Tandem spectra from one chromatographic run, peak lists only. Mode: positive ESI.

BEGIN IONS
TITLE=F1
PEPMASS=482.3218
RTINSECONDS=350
480.327 5
479.334 15
433.358 5
432.345 4
342.309 27
341.306 100
311.316 5
310.314 18
247.212 7
170.106 5
165.121 4
164.115 12
163.111 49
159.117 3
155.008 4
146.103 6
145.101 16
135.112 4
128.070 8
121.097 10
119.079 4
93.067 3
END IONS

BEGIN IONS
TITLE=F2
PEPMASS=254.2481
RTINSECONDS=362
213.241 18
212.239 100
170.193 5
156.178 5
142.159 6
128.139 3
97.101 5
END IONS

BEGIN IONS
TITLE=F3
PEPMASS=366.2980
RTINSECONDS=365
310.286 18
309.280 100
305.255 2
109.098 8
104.070 5
91.048 5
86.059 6
END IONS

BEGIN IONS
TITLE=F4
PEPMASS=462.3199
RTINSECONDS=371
446.411 5
268.265 13
262.172 5
236.160 5
232.137 6
226.258 7
219.106 7
213.090 6
194.115 10
179.142 8
178.061 16
177.056 100
163.038 10
149.058 6
147.043 5
146.037 7
145.027 71
135.107 8
121.104 6
119.092 6
117.037 7
105.067 6
END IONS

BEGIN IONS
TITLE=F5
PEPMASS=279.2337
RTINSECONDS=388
279.234 24
261.221 12
237.188 6
149.122 4
147.116 9
145.101 10
137.131 8
135.114 7
133.097 9
131.086 15
124.119 4
123.113 15
121.099 17
119.083 6
117.067 5
109.099 93
107.083 10
105.070 15
96.087 6
95.082 100
93.065 15
91.050 16
END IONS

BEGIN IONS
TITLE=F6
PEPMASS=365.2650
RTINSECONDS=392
365.262 100
263.202 30
219.137 21
165.098 5
163.112 9
145.104 6
133.062 5
107.083 10
93.066 5
END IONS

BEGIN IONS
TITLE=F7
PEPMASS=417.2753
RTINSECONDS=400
221.133 27
209.130 26
195.114 35
194.110 25
182.110 24
171.120 29
169.099 27
157.101 38
149.095 52
147.113 36
145.103 49
143.084 45
135.081 24
133.100 32
131.084 34
121.092 30
119.085 100
117.069 29
109.064 61
107.084 37
105.069 58
91.050 40
END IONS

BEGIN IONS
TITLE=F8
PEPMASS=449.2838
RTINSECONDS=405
449.288 75
447.300 7
446.293 24
445.294 5
250.117 9
249.110 100
246.123 7
245.116 15
182.113 3
181.124 3
159.113 3
125.060 2
124.083 2
111.082 3
107.084 3
END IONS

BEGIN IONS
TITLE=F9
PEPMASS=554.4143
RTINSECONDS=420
554.417 59
552.409 7
381.262 8
380.263 12
372.258 4
356.246 3
355.249 21
354.244 100
328.183 4
239.178 6
234.151 5
208.132 6
199.150 4
183.117 4
173.131 6
168.101 11
157.099 6
131.085 4
109.099 5
107.084 4
105.069 5
95.084 3
END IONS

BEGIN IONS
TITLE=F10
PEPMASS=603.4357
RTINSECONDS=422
601.395 77
299.200 23
222.140 28
215.140 19
211.145 31
210.131 20
197.132 29
195.120 20
183.119 20
169.102 34
164.115 26
161.126 20
159.113 65
157.099 31
145.101 32
133.098 51
125.095 23
121.093 19
119.085 31
109.097 100
107.084 26
105.072 26
END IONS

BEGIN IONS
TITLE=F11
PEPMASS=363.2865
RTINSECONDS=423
213.125 4
164.116 6
163.110 83
148.087 8
146.102 7
145.100 100
136.118 5
135.115 21
130.078 15
121.102 26
120.089 9
119.087 13
107.084 33
105.069 14
95.043 6
93.067 11
91.051 13
END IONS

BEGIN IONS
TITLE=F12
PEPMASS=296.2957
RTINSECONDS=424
296.293 13
256.281 4
255.285 20
254.285 100
212.242 5
185.206 5
156.174 3
143.156 7
142.162 3
97.099 4
END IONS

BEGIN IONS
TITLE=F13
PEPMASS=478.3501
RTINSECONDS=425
478.350 2
476.347 3
475.361 4
441.369 2
280.178 4
279.180 23
278.176 100
250.181 2
222.113 18
194.118 5
169.067 3
168.067 8
END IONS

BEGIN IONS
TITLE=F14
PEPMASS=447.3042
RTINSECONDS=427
447.309 100
445.304 4
338.146 1
307.180 1
236.206 1
220.097 1
219.101 15
204.178 1
194.157 1
192.183 1
191.177 1
164.147 1
151.106 1
133.101 1
121.098 1
116.065 1
110.106 1
109.071 1
107.090 1
105.065 1
95.080 1
END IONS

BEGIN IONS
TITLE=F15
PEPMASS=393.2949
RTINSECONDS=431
393.298 100
391.287 5
276.162 2
239.184 2
220.146 3
219.143 16
197.126 3
190.136 2
189.130 2
183.131 2
177.097 1
163.088 2
161.098 5
149.102 2
149.028 2
146.098 2
133.099 3
121.097 1
119.084 2
107.083 4
105.068 4
93.067 3
END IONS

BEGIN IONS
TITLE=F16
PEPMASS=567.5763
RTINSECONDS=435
565.391 9
342.209 31
314.222 10
310.289 8
309.282 27
285.300 13
284.295 100
197.130 8
175.145 10
173.134 8
159.118 9
157.100 9
145.102 20
143.080 7
136.121 7
131.084 10
121.103 7
119.085 11
109.098 11
107.087 7
105.070 7
93.066 9
END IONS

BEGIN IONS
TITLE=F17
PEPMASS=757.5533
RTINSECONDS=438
478.357 4
477.316 14
473.320 22
471.305 9
418.254 3
383.213 4
377.266 6
362.187 8
331.266 6
306.121 5
299.203 3
295.188 4
249.109 14
184.074 100
180.110 3
179.106 8
173.096 3
161.098 4
135.113 6
133.104 5
124.997 5
107.085 5
END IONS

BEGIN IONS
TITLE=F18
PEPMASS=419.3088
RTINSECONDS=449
270.217 7
265.195 4
249.165 9
245.126 6
192.109 27
191.106 100
183.118 5
181.096 8
179.089 4
170.127 9
169.121 24
163.110 4
143.085 5
137.059 12
134.106 9
128.113 29
127.112 77
119.082 5
111.079 58
110.100 7
109.099 62
105.070 4
END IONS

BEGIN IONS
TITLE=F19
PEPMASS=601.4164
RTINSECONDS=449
325.213 27
299.201 34
287.201 26
223.146 30
221.151 100
209.134 29
203.145 31
197.133 45
195.117 30
171.119 31
165.094 41
159.116 25
157.103 33
145.102 61
143.087 29
133.101 28
131.085 30
121.099 29
119.083 49
109.100 57
107.085 36
105.069 37
END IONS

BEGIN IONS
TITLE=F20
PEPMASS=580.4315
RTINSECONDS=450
580.436 81
381.264 26
380.261 100
288.198 7
265.201 8
239.180 8
211.148 5
209.132 9
197.135 5
195.119 6
194.118 16
173.132 5
171.114 7
169.104 8
168.102 17
157.102 7
145.102 11
133.100 7
131.086 7
128.069 6
119.084 12
105.068 9
END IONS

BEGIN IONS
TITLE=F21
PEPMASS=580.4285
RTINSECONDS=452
580.433 63
381.263 30
380.259 100
223.152 12
219.142 13
209.134 19
197.134 18
195.117 17
183.117 23
171.116 13
169.102 14
168.103 15
159.115 21
157.100 15
145.102 34
135.085 16
133.101 22
131.084 18
125.094 15
119.085 39
107.085 19
105.069 16
END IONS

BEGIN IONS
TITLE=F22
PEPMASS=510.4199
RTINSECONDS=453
508.408 34
507.349 8
426.853 7
339.296 7
310.259 15
290.193 6
289.196 7
283.218 5
282.191 9
281.196 33
280.194 100
274.175 9
252.166 15
224.129 21
206.112 10
199.141 5
195.121 8
194.115 23
180.112 6
170.083 35
145.098 5
98.060 9
END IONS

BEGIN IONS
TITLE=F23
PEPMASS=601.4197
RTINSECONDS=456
599.442 45
598.446 100
342.211 43
299.202 49
286.193 63
273.181 36
247.162 28
211.149 30
197.130 40
183.117 33
182.108 29
171.112 38
160.088 93
157.099 46
145.096 74
143.084 35
133.101 30
123.079 34
119.086 68
109.096 32
107.084 33
105.066 39
END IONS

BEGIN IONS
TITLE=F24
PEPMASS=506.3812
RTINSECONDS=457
279.179 15
278.178 100
222.114 11
168.066 6
END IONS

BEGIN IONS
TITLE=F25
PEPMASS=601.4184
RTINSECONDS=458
299.202 62
287.202 47
286.194 70
285.187 49
273.181 46
247.168 44
246.162 43
223.148 70
221.153 90
209.133 47
197.132 73
195.119 48
160.088 100
159.112 50
157.101 70
145.098 74
139.111 53
133.101 51
121.100 38
119.084 70
107.085 54
105.069 58
END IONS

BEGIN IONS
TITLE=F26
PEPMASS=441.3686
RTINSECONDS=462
441.371 100
439.357 2
423.352 5
360.978 2
307.257 2
288.244 2
287.238 10
261.215 3
259.239 2
247.211 2
243.213 3
235.172 4
233.188 2
227.177 2
179.178 3
149.096 6
135.117 2
133.102 2
123.117 3
121.100 4
107.086 6
95.084 3
END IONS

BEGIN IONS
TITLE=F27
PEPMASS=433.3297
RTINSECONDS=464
419.377 11
230.150 9
207.143 10
205.119 20
189.126 10
164.118 14
163.111 100
162.104 12
161.096 19
159.118 27
158.071 12
157.103 10
147.085 20
145.101 81
142.080 7
137.060 26
135.115 16
131.088 14
125.057 11
123.112 10
107.087 8
105.068 14
END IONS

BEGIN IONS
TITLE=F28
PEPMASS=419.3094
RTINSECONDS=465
419.315 22
220.141 16
219.138 100
201.127 7
177.121 4
173.132 4
163.077 7
161.095 8
159.115 12
158.108 3
151.074 3
145.099 2
144.091 3
143.082 2
135.085 3
133.100 6
131.084 4
129.068 2
121.099 3
119.084 2
107.081 2
105.069 3
END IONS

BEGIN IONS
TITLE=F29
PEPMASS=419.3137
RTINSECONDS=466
419.319 23
237.146 2
220.141 17
219.139 100
201.130 8
191.149 3
177.124 5
173.130 4
163.079 4
161.095 7
159.116 14
147.075 3
146.070 4
144.094 6
143.088 3
138.068 3
135.110 5
133.099 6
131.086 4
129.067 3
121.095 8
107.084 4
END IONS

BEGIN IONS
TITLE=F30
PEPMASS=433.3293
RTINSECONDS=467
205.122 31
187.110 5
172.088 4
165.088 4
164.115 18
163.112 100
162.101 5
161.098 18
160.123 6
159.116 23
147.085 8
145.103 23
137.059 24
135.118 22
133.091 6
131.081 5
121.101 24
119.085 10
117.070 8
109.067 4
107.087 4
105.067 4
END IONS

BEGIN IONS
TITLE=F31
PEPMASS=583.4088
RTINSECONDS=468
299.201 31
286.194 38
223.148 39
211.147 41
209.133 49
197.133 57
195.118 32
185.133 33
183.117 34
171.117 35
169.103 33
160.089 55
159.115 54
157.101 46
145.099 100
143.085 29
133.100 47
131.084 36
119.085 89
109.100 28
107.084 51
105.069 48
END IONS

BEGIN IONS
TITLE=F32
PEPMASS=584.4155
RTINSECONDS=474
582.456 53
491.354 26
355.246 31
354.246 100
263.178 21
211.150 27
199.146 32
197.132 40
195.116 27
183.116 22
171.117 28
168.097 22
159.116 42
157.099 26
145.099 49
143.083 23
133.101 36
131.083 40
119.083 28
109.097 25
107.085 40
105.069 27
END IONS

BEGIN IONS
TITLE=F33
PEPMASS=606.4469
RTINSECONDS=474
606.449 28
514.391 9
407.279 7
406.274 22
315.216 20
314.212 100
284.169 5
265.197 5
220.132 6
199.148 4
194.118 12
173.130 7
168.102 6
159.116 4
157.102 4
154.084 13
145.101 11
133.100 4
131.085 6
128.069 6
119.084 5
105.069 6
END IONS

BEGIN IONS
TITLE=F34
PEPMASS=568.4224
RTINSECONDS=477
476.364 91
225.164 29
223.147 40
221.134 30
211.148 44
209.133 53
197.133 62
195.117 56
185.131 33
183.118 45
173.132 47
171.117 47
169.103 37
159.116 67
157.102 58
145.101 98
143.085 38
133.101 46
131.084 42
119.085 100
107.084 47
105.069 43
END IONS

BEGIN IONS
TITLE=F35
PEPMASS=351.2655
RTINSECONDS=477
312.328 100
255.210 11
253.193 11
173.131 10
171.117 11
161.099 11
159.112 15
157.098 19
147.110 17
145.101 24
143.086 11
142.076 14
133.102 11
131.088 14
128.064 12
121.099 16
119.083 20
107.082 21
106.070 10
105.068 31
93.066 12
91.051 18
END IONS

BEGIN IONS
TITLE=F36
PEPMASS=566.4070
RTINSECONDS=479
474.347 31
261.168 36
247.151 33
237.163 34
223.148 64
222.139 31
221.132 45
211.147 48
209.133 58
197.133 66
195.117 50
183.118 49
171.116 61
169.101 44
159.115 62
157.101 77
145.100 96
143.084 32
133.100 71
131.085 45
119.085 100
105.068 50
END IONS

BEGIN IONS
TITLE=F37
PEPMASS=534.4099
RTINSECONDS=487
280.189 3
279.182 23
278.176 100
223.119 3
222.112 21
194.119 3
168.064 7
116.076 3
END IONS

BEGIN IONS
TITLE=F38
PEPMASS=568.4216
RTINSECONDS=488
477.368 33
476.363 48
314.215 100
237.166 25
225.164 26
211.148 29
209.131 22
199.149 24
197.134 31
173.133 31
171.117 22
159.117 29
157.103 35
145.101 37
144.092 22
143.082 27
133.098 33
131.085 31
121.100 37
119.086 41
107.084 34
105.070 24
END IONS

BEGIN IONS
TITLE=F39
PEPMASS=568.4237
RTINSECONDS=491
476.360 95
283.208 48
249.165 46
239.178 56
237.165 41
225.163 56
221.134 53
211.148 50
209.134 82
197.133 48
185.134 43
183.114 66
171.116 44
159.117 80
157.102 88
145.102 67
143.082 55
133.101 80
131.085 65
119.085 100
107.084 51
105.068 68
END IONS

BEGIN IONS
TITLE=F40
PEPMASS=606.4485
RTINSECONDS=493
606.451 25
514.391 6
406.274 8
381.262 20
380.260 100
315.217 8
314.214 45
288.191 8
265.196 7
223.153 7
209.133 6
197.128 9
194.118 24
185.130 7
168.100 20
157.102 6
154.081 6
145.099 7
133.104 11
131.087 14
128.071 7
119.084 11
END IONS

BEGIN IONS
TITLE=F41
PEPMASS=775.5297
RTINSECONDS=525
775.532 100
543.788 7
520.286 22
519.286 40
498.303 6
497.300 28
335.252 5
123.118 6
END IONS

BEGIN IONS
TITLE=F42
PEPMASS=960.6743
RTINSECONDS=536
960.687 100
341.303 3
335.254 2
308.263 4
255.219 3
124.080 3
END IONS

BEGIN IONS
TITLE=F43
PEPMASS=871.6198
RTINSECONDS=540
871.629 100
593.405 1
591.392 1
308.263 2
307.266 1
306.253 1
305.251 1
END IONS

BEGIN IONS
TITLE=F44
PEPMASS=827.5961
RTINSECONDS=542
827.603 100
547.357 1
308.268 1
305.248 1
END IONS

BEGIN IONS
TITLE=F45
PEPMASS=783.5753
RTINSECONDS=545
783.582 100
780.568 5
779.565 4
732.094 3
526.369 2
499.327 3
397.429 3
396.401 2
339.303 2
307.274 3
190.128 3
184.076 12
143.081 3
133.101 3
125.001 4
93.069 4
END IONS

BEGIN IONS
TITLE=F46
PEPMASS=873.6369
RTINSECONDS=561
873.640 100
593.406 1
308.261 2
307.260 2
109.102 1
END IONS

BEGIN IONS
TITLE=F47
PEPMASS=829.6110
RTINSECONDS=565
829.614 100
167.095 4
166.097 9
165.120 5
164.097 3
125.088 4
END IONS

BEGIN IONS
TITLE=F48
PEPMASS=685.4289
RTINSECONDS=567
685.431 100
650.221 2
496.272 2
END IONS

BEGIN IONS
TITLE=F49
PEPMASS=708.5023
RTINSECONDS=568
664.459 6
608.391 18
607.382 44
601.447 6
597.492 12
576.506 8
575.487 9
553.338 8
552.321 43
551.326 100
538.524 6
497.272 7
496.263 33
495.260 75
453.244 7
440.200 9
439.202 30
429.250 6
384.136 5
383.139 15
245.094 8
134.977 8
END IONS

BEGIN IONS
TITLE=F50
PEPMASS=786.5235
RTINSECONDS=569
670.457 6
608.391 12
607.390 16
588.396 4
552.330 22
551.327 39
526.023 8
505.352 7
496.265 12
495.265 35
440.205 10
439.198 20
247.169 4
236.165 6
184.072 6
155.087 6
133.084 5
125.079 22
124.085 100
123.092 22
102.064 6
101.070 9
END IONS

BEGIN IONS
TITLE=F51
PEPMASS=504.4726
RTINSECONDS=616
504.472 100
502.349 2
501.378 2
461.447 2
460.449 3
454.479 2
END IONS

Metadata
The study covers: Solanum lycopersicum, Capsicum annuum, Solanum umbelliferum
Mass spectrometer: micrOTOF-Q II
Preparation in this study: Tissue extracted in 2:2:1 ethyl acetate:methanol:water with bead beating, dried, resuspended in 9:1 methanol:water; Agilent 1290 UHPLC, C18 Kinetex column, Bruker QTOF ESI positive, DDA.
Material: fruit
Fruit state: dry
Extract: ethyl acetate:methanol:water 2:2:1
Project: 3D Nightshades MTQ
Accession: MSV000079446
